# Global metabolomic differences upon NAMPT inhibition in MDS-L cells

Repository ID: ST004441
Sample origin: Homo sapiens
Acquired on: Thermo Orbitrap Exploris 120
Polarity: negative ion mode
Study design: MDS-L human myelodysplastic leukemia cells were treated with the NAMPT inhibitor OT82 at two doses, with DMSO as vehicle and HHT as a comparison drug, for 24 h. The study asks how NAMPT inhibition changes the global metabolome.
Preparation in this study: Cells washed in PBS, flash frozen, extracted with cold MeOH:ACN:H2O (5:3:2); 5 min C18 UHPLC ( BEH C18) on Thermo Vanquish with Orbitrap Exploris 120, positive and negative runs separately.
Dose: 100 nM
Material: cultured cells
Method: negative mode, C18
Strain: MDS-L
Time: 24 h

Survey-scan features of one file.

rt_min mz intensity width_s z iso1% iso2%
0.72 570.847 2.3e5 4 - - -
0.72 646.881 2.0e5 2 - - -
0.72 364.914 1.9e5 4 - - -
0.73 564.859 3.4e5 5 - - -
0.73 736.851 2.6e5 5 - - -
0.73 888.832 2.3e5 5 - - -
0.73 648.836 2.3e5 3 - - -
0.73 578.873 1.8e5 3 - - -
0.73 642.822 3.9e5 5 1 41 -
0.73 594.892 3.8e5 5 - - -
0.73 610.905 3.7e5 4 - - -
0.73 502.860 2.7e5 4 - - -
0.73 808.825 2.5e5 4 - - -
0.73 620.775 2.5e5 5 - - -
0.73 118.977 2.4e5 3 - - -
0.73 504.857 2.3e5 4 - - -
0.73 572.844 2.3e5 5 - - -
0.73 644.884 2.2e5 5 - - -
0.73 832.870 2.1e5 5 - - -
0.73 842.739 1.7e5 2 - - -
0.73 332.864 1.6e5 2 - - -
0.74 156.965 2.4e5 5 - - -
0.74 636.813 2.2e5 3 - - -
0.74 784.864 3.2e5 6 - - -
0.74 578.854 2.9e5 2 - - -
0.74 628.806 2.6e5 4 - - -
0.74 298.924 2.5e5 4 - - -
0.74 506.937 2.2e5 4 - - -
0.74 588.923 2.1e5 5 - - -
0.74 808.908 1.9e5 5 - - -
0.74 423.923 1.7e5 2 - - -
0.74 654.847 3.1e5 5 - - -
0.74 562.816 2.7e5 5 - - -
0.74 660.859 2.0e5 4 - - -
0.74 792.811 1.9e5 4 - - -
0.74 76.959 1.5e5 2 - - -
0.75 296.927 4.2e5 5 - - -
0.75 296.953 3.9e5 6 - - -
0.75 342.979 2.4e5 5 - - -
0.75 678.891 2.2e5 4 - - -
